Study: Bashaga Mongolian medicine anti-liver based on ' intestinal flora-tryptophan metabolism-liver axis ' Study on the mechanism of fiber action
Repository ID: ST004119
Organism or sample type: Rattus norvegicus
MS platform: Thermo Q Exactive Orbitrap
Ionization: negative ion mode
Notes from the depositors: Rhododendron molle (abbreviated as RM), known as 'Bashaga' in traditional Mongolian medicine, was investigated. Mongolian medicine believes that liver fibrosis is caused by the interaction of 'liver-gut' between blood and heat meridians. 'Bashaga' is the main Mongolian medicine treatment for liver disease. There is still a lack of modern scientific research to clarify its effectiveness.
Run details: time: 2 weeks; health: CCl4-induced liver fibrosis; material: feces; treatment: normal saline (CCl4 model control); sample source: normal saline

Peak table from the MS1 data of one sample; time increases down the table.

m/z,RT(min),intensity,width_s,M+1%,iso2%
171.8653,9.05,3.0e4,17,-,-
419.9131,9.05,2.5e4,13,-,-
215.8680,9.09,2.8e5,17,-,-
127.8691,9.09,1.8e5,22,-,-
401.2699,9.09,1.5e5,11,-,-
242.8873,9.09,1.4e5,21,-,-
163.8964,9.09,1.2e5,19,-,-
234.8195,9.09,1.2e5,47,-,-
235.9258,9.09,1.1e5,21,-,-
234.8555,9.09,9.5e4,19,-,-
259.8776,9.09,7.6e4,15,-,-
252.9162,9.09,6.8e4,15,-,-
246.8638,9.09,5.9e4,41,-,-
324.8463,9.09,5.9e4,15,-,-
537.3207,9.09,5.9e4,34,-,-
163.9126,9.09,5.9e4,132,-,-
489.3224,9.09,5.4e4,11,60,-
404.8466,9.09,4.3e4,9,-,-
417.9163,9.09,4.0e4,15,-,-
251.8458,9.09,4.0e4,17,-,-
533.3847,9.09,3.8e4,58,-,-
219.8622,9.09,3.7e4,15,-,-
312.8363,9.09,3.7e4,13,-,-
197.9058,9.09,3.6e4,24,-,-
353.8489,9.09,3.6e4,45,-,-
297.8271,9.09,3.6e4,13,-,-
507.2341,9.09,3.6e4,11,-,-
142.8749,9.09,3.5e4,13,-,-
165.8431,9.09,3.3e4,43,-,-
129.8661,9.09,3.0e4,15,-,-
244.0044,9.09,2.6e4,13,-,-
262.8583,9.09,2.4e4,37,-,-
506.3404,9.09,2.2e4,11,-,-
443.1738,9.13,3.9e5,6,-,-
469.3324,9.13,3.9e5,9,-,-
118.9257,9.13,1.9e5,17,-,-
445.1741,9.13,1.9e5,6,-,-
535.4005,9.13,6.0e4,34,-,-
457.3326,9.13,4.9e4,11,-,-
471.3107,9.13,3.9e4,11,-,-
163.0027,9.13,3.1e4,30,-,-
145.9407,9.13,3.1e4,32,-,-
715.4735,9.13,2.9e4,26,-,-
165.9157,9.13,2.7e4,26,-,-
325.2749,9.16,1.4e5,13,-,-
353.9446,9.16,3.8e4,60,-,-
605.4784,9.16,2.5e4,19,-,-
473.3636,9.20,1.1e5,21,40,-
437.3273,9.20,1.0e5,11,-,-
467.3154,9.20,1.0e5,11,-,-
532.3022,9.20,1.0e5,9,-,-
472.8336,9.20,9.5e4,62,-,-
443.3167,9.20,7.2e4,9,-,-
137.0094,9.20,4.4e4,9,-,-
207.1021,9.20,4.3e4,13,-,-
349.8671,9.20,3.1e4,32,-,-
135.9699,9.23,5.0e5,13,-,-
609.2525,9.23,3.8e5,9,28,32
216.8803,9.23,3.7e5,9,-,-
592.2624,9.23,3.7e5,9,27,27
602.2907,9.23,3.1e5,9,-,-
132.8991,9.23,3.1e5,11,-,-
622.2037,9.23,3.1e5,9,51,-
150.8885,9.23,2.1e5,9,-,-
589.3033,9.23,2.1e5,6,-,-
118.8985,9.23,1.9e5,9,-,-
586.2270,9.23,1.6e5,9,-,-
394.8906,9.23,1.6e5,80,-,-
338.8590,9.23,1.6e5,62,-,-
466.3312,9.23,1.5e5,9,35,-
326.9033,9.23,1.5e5,84,-,-
148.9691,9.23,1.2e5,9,-,-
321.2434,9.23,1.2e5,11,-,-
120.8955,9.23,1.0e5,9,-,-
152.8856,9.23,8.4e4,9,-,-
636.2708,9.23,7.4e4,9,-,-
363.9100,9.23,7.3e4,49,-,-
147.9619,9.23,7.3e4,9,-,-
523.3483,9.23,6.6e4,13,-,-
169.8333,9.23,6.0e4,9,-,-
308.8641,9.23,5.8e4,49,-,-
180.8393,9.23,5.8e4,15,-,-
138.9058,9.23,5.2e4,19,-,-
643.4207,9.23,4.9e4,17,-,-
663.3567,9.23,4.8e4,13,-,-
326.8302,9.23,4.8e4,26,-,-
337.8616,9.23,3.9e4,21,-,-
115.9237,9.23,3.8e4,22,-,-
628.2396,9.23,2.8e4,9,-,-
531.3761,9.27,1.1e5,13,-,-
356.2808,9.27,9.4e4,17,-,-
605.4425,9.27,9.3e4,65,62,-
463.3428,9.27,6.2e4,7,-,-
537.2454,9.27,4.5e4,11,-,-
340.8545,9.27,3.8e4,32,-,-
441.2674,9.27,3.4e4,11,-,-
367.9063,9.27,3.2e4,22,-,-
538.3230,9.30,1.1e5,11,-,-
543.3332,9.30,4.6e4,15,-,-
116.9200,9.34,5.0e5,9,-,-
440.1190,9.34,4.2e5,6,-,-
594.3776,9.34,3.0e5,9,-,-
442.1156,9.34,2.7e5,6,-,-
547.3486,9.34,2.3e5,9,-,-
459.3119,9.34,2.1e5,11,-,-
476.0958,9.34,1.8e5,6,-,-
478.0924,9.34,1.4e5,6,-,-
621.4011,9.34,1.4e5,6,-,-
429.3008,9.34,5.9e4,17,-,-
427.2854,9.38,2.4e5,6,-,-
283.2279,9.38,2.1e5,9,-,-
157.8620,9.38,1.1e5,24,-,-
216.8761,9.38,7.8e4,11,-,-
236.8169,9.38,5.8e4,21,-,-
417.3011,9.38,5.7e4,9,-,-
362.7837,9.38,4.4e4,34,-,-
297.7333,9.38,4.1e4,39,-,-
384.7662,9.38,3.6e4,13,-,-
413.3063,9.41,3.6e5,7,29,-
125.8720,9.41,2.6e5,17,-,-
224.8265,9.41,1.8e5,17,-,-
124.8900,9.41,1.4e5,17,-,-
225.8969,9.41,1.1e5,17,-,-
452.2784,9.41,9.4e4,21,-,-
161.8489,9.41,9.2e4,19,-,-
290.8537,9.41,6.3e4,54,-,-
383.3167,9.41,6.2e4,24,-,-
481.3535,9.41,6.0e4,22,-,-
560.2128,9.41,5.9e4,9,-,-
159.8591,9.41,5.5e4,15,-,-
189.8503,9.41,5.5e4,110,-,-
358.8411,9.41,5.4e4,52,-,-
389.9217,9.41,5.2e4,43,-,-
116.9229,9.41,5.2e4,26,-,-
227.8942,9.41,5.1e4,13,-,-
474.8341,9.41,5.0e4,54,-,-
471.3248,9.41,5.0e4,9,-,-
249.8485,9.41,4.3e4,19,-,-
415.1397,9.41,3.1e4,21,-,-
612.3152,9.41,3.0e4,11,-,-
638.4709,9.41,2.7e4,30,-,-
197.9017,9.41,2.5e4,11,-,-
635.4516,9.41,2.5e4,37,-,-
479.8685,9.41,2.4e4,28,-,-
120.8976,9.41,2.2e4,13,-,-
215.8680,9.45,2.5e5,17,-,-
217.8651,9.45,1.7e5,15,-,-
209.8332,9.45,9.9e4,26,-,-
221.8420,9.45,9.8e4,17,-,-
435.3122,9.45,7.4e4,19,-,-
176.8361,9.45,5.8e4,15,-,-
514.1714,9.45,5.1e4,9,-,-
252.9161,9.45,4.9e4,11,-,-
206.8240,9.45,4.5e4,22,-,-
259.8776,9.45,4.1e4,13,-,-
229.8739,9.45,3.7e4,32,-,-
129.8661,9.45,3.4e4,13,-,-
219.8623,9.45,3.3e4,17,-,-
174.9255,9.45,3.2e4,36,-,-
142.8749,9.45,2.8e4,19,-,-
715.5004,9.45,2.8e4,24,-,-
354.8287,9.45,2.3e4,19,-,-
171.8652,9.45,2.2e4,11,-,-
173.9253,9.48,2.8e5,49,-,-
163.8964,9.48,2.1e5,15,-,-
219.8449,9.48,1.7e5,17,-,-
119.9064,9.48,1.0e5,26,-,-
148.9178,9.48,7.0e4,88,-,-
502.1366,9.48,6.2e4,17,-,-
521.2942,9.48,4.4e4,17,-,-
121.9034,9.48,4.3e4,15,-,-
355.8494,9.48,4.2e4,45,-,-
348.8125,9.48,3.4e4,11,-,-
219.9465,9.48,2.4e4,15,-,-
401.9256,9.48,2.2e4,19,-,-
207.9306,9.48,2.1e4,13,-,-
433.3324,9.52,2.8e5,9,35,-
637.4682,9.52,4.4e4,22,-,-
244.0043,9.52,3.8e4,21,-,-
230.9009,9.52,2.9e4,24,-,-
146.9265,9.52,2.2e4,19,-,-
505.2262,9.55,2.9e5,6,-,-
473.2885,9.55,2.6e5,6,-,-
427.2830,9.55,2.5e5,9,31,-
498.3440,9.55,1.3e5,21,-,-
455.3169,9.55,1.3e5,9,-,-
397.1686,9.55,6.3e4,9,-,-
391.2160,9.55,5.9e4,11,-,-
347.2592,9.55,3.3e4,13,-,-
488.1638,9.59,5.0e5,8,29,29
471.3114,9.59,4.4e5,8,31,-
518.1046,9.59,3.0e5,8,-,-
436.1922,9.59,2.6e5,8,-,-
430.1451,9.59,2.4e5,6,-,-
498.1924,9.59,2.3e5,8,-,-
146.9225,9.59,1.9e5,71,-,-
505.1538,9.59,1.9e5,8,31,27
150.8885,9.59,1.8e5,19,-,-
553.1201,9.59,1.6e5,8,-,-
482.1278,9.59,1.4e5,8,-,-
118.8985,9.59,1.1e5,19,-,-
512.3049,9.59,9.2e4,17,-,-
467.3375,9.59,9.0e4,11,-,-
539.2988,9.59,7.8e4,13,-,-
420.1167,9.59,7.6e4,6,-,-
537.3204,9.59,7.3e4,8,-,-
431.3164,9.59,7.1e4,13,-,-
120.8955,9.59,6.3e4,26,-,-
515.1815,9.59,5.6e4,8,-,-
189.9308,9.59,3.9e4,49,-,-
542.8217,9.59,2.9e4,34,-,-
407.2571,9.59,2.5e4,39,-,-
495.3095,9.63,2.1e5,54,30,-
192.9281,9.63,1.9e5,103,-,-
258.9158,9.63,1.4e5,90,-,-
444.3120,9.63,9.3e4,13,-,-
494.1062,9.63,6.8e4,19,-,-
343.8934,9.63,6.2e4,78,-,-
465.2317,9.63,5.8e4,15,-,-
492.1091,9.63,5.7e4,56,-,-
382.2963,9.63,5.5e4,15,-,-
411.1268,9.63,4.5e4,13,-,-
102.9322,9.63,3.5e4,26,-,-
496.2819,9.63,3.3e4,15,-,-
540.8215,9.66,3.7e4,24,-,-
447.3118,9.66,3.5e4,13,-,-
112.9980,9.66,3.3e4,26,-,-
365.9103,9.66,3.2e4,17,-,-
205.9227,9.66,2.4e4,30,-,-
251.0924,9.66,2.3e4,30,-,-
580.2174,9.70,3.8e5,9,-,-
616.1940,9.70,2.9e5,6,-,-
618.1909,9.70,2.3e5,9,-,-
582.2140,9.70,2.1e5,9,-,-
152.8856,9.70,7.3e4,15,-,-
603.4259,9.70,5.6e4,28,-,-
145.9301,9.70,4.6e4,39,-,-
621.4368,9.70,3.4e4,20,-,-
462.1203,9.73,3.1e5,9,-,-
339.2151,9.73,2.9e5,9,-,-
438.0589,9.73,2.7e5,7,-,-
607.4582,9.73,2.3e5,37,47,-
440.0558,9.73,2.3e5,7,-,-
461.3274,9.73,1.3e5,9,-,-
356.2056,9.73,1.2e5,11,-,-
499.3100,9.73,1.1e5,26,-,-
375.1484,9.73,1.1e5,11,-,-
442.0526,9.73,9.3e4,7,-,-
371.1528,9.73,8.0e4,15,-,-
115.9151,9.73,5.1e4,32,-,-
260.9163,9.73,4.8e4,99,-,-
417.9164,9.73,3.7e4,39,-,-
629.4397,9.73,3.7e4,13,-,-
142.9951,9.73,3.3e4,9,-,-
384.8621,9.73,2.9e4,41,-,-
465.3126,9.77,4.6e5,7,-,-
285.2435,9.77,3.6e5,9,15,-
507.2727,9.77,2.0e5,9,-,-
459.3484,9.77,7.2e4,15,-,-
639.4839,9.77,6.6e4,15,-,-
514.1113,9.81,4.6e5,9,24,95
571.2889,9.81,2.6e5,24,28,-
518.1051,9.81,1.3e5,9,-,-
410.2738,9.81,1.3e5,9,-,-
209.9184,9.81,1.3e5,77,-,-
609.4726,9.81,1.2e5,9,39,-
194.9236,9.81,8.1e4,84,-,-
479.2838,9.81,6.8e4,43,-,-
328.0523,9.81,4.7e4,28,-,-
431.8970,9.81,3.1e4,43,-,-
129.0545,9.81,2.8e4,19,-,-
270.7785,9.81,2.4e4,19,-,-
353.8489,9.81,2.3e4,15,-,-
473.3272,9.84,4.5e5,9,-,-
473.2910,9.84,1.2e5,13,-,-
338.2703,9.84,7.2e4,9,-,-
461.3636,9.84,5.1e4,9,-,-
523.3060,9.84,4.6e4,32,-,-
457.3326,9.84,4.3e4,11,-,-
384.7661,9.84,4.0e4,35,-,-
554.3828,9.84,3.6e4,15,-,-
146.0237,9.84,3.4e4,30,-,-
185.9254,9.84,3.2e4,45,-,-
639.2757,9.84,3.0e4,17,-,-
500.3138,9.84,2.8e4,24,-,-
206.8239,9.84,2.5e4,24,-,-
489.8243,9.84,2.5e4,13,-,-
346.1009,9.88,3.9e5,7,-,-
412.1044,9.88,1.5e5,7,-,-
348.0980,9.88,1.3e5,11,-,-
415.3219,9.88,4.4e4,13,-,-
339.1270,9.88,3.7e4,11,-,-
241.7932,9.88,3.1e4,22,-,-
252.9164,9.88,2.7e4,13,-,-
207.9306,9.88,2.4e4,9,-,-
509.2887,9.92,2.0e5,13,-,-
327.2905,9.92,1.3e5,11,-,-
473.3638,9.92,1.1e5,9,-,-
481.2974,9.92,6.9e4,30,-,-
244.0042,9.92,4.7e4,26,-,-
208.8245,9.92,3.2e4,41,-,-
299.9188,9.92,3.1e4,41,-,-
331.0254,9.92,2.4e4,19,-,-
161.8489,9.95,5.9e4,13,-,-
174.8631,9.95,5.1e4,50,-,-
440.1872,9.95,4.9e4,15,-,-
519.2783,9.95,4.2e4,22,-,-
330.8992,9.95,3.7e4,43,-,-
227.8941,9.95,3.4e4,13,-,-
277.9064,9.95,3.3e4,22,-,-
259.8162,9.95,3.2e4,26,-,-
115.9251,9.95,3.1e4,17,-,-
165.9080,9.95,3.0e4,80,-,-
494.8164,9.95,3.0e4,22,-,-
411.1844,9.95,3.0e4,15,-,-
415.8769,9.95,3.0e4,41,-,-
145.0497,9.95,2.7e4,22,-,-
430.8714,9.95,2.6e4,37,-,-
118.9257,9.99,2.5e5,52,-,-
155.8646,9.99,1.4e5,56,-,-
242.8873,9.99,5.0e4,15,-,-
211.9139,9.99,5.0e4,75,-,-
637.4679,9.99,4.8e4,26,-,-
121.9034,9.99,3.8e4,11,-,-
165.9283,9.99,3.7e4,78,-,-
174.9256,9.99,3.4e4,13,-,-
386.8616,9.99,3.0e4,22,-,-
404.8464,9.99,2.8e4,17,-,-
371.8187,9.99,2.7e4,30,-,-
153.8676,10.02,2.1e5,58,-,-
129.9352,10.02,2.1e5,26,-,-
431.3162,10.02,8.9e4,15,-,-
413.8815,10.02,6.6e4,45,-,-
165.8935,10.02,6.0e4,26,-,-
475.3433,10.02,4.8e4,11,-,-
379.3048,10.02,4.2e4,9,-,-
348.8123,10.02,4.2e4,13,-,-
428.8709,10.02,3.9e4,86,-,-
462.8781,10.02,3.8e4,24,-,-
352.8278,10.02,3.4e4,13,-,-
408.7908,10.02,3.1e4,22,-,-
268.7791,10.02,2.8e4,24,-,-
161.0095,10.02,2.5e4,17,-,-
602.1788,10.06,3.5e5,6,-,-
566.2021,10.06,3.1e5,9,-,-
604.1754,10.06,2.9e5,9,-,-
146.9222,10.06,1.2e5,24,-,-
316.7786,10.06,7.5e4,37,-,-
447.3479,10.06,7.1e4,13,-,-
426.8285,10.06,5.5e4,28,-,-
345.8939,10.06,4.3e4,56,-,-
294.8306,10.06,4.1e4,30,-,-
456.1611,10.10,4.2e5,9,-,-
446.1320,10.10,2.2e5,9,-,-
419.3168,10.10,3.9e4,9,-,-
380.9002,10.10,3.1e4,11,-,-
401.8515,10.10,3.1e4,17,-,-
525.3258,10.10,2.2e4,15,-,-
256.8462,10.13,3.6e5,36,-,-
433.3324,10.13,1.4e5,9,-,-
321.2199,10.13,4.6e4,13,-,-
237.8391,10.13,3.4e4,34,-,-
341.8237,10.13,3.4e4,11,-,-
206.9210,10.13,1.8e4,19,-,-
427.2983,10.17,3.1e5,9,25,-
372.1166,10.17,3.0e5,6,-,-
491.2471,10.17,2.9e5,9,-,-
438.1203,10.17,1.6e5,8,-,-
507.3148,10.17,1.5e5,39,37,-
495.2790,10.17,1.5e5,19,35,-
352.2858,10.17,1.5e5,9,-,-
374.1135,10.17,1.1e5,6,-,-
257.8464,10.17,9.2e4,34,-,-
215.0015,10.17,7.4e4,37,-,-
677.5230,10.17,6.3e4,15,-,-
218.8523,10.17,6.2e4,28,-,-
257.8564,10.17,5.9e4,43,-,-
375.8312,10.17,3.8e4,41,-,-
354.8283,10.17,3.4e4,19,-,-
537.2452,10.17,3.1e4,13,-,-
176.8833,10.17,1.8e4,17,-,-
377.1063,10.17,1.8e4,15,-,-
543.3356,10.20,8.2e4,13,-,-
285.8413,10.20,5.5e4,17,-,-
314.8788,10.20,5.2e4,21,-,-
760.5565,10.20,4.2e4,9,-,-
384.8616,10.20,3.9e4,15,-,-
378.7535,10.20,3.3e4,26,-,-
224.8031,10.20,3.2e4,13,-,-
297.9227,10.20,3.1e4,30,-,-
171.9096,10.20,2.1e4,22,-,-
220.8459,10.20,1.8e4,15,-,-
511.3097,10.24,3.7e5,19,28,-
469.2572,10.24,3.6e5,24,27,14
285.2435,10.24,3.5e5,9,-,-
411.8810,10.24,1.3e5,86,-,-
116.9239,10.24,1.1e5,19,-,-
193.0863,10.24,9.9e4,152,-,-
293.2122,10.24,7.0e4,9,-,-
718.2927,10.24,6.1e4,15,-,-
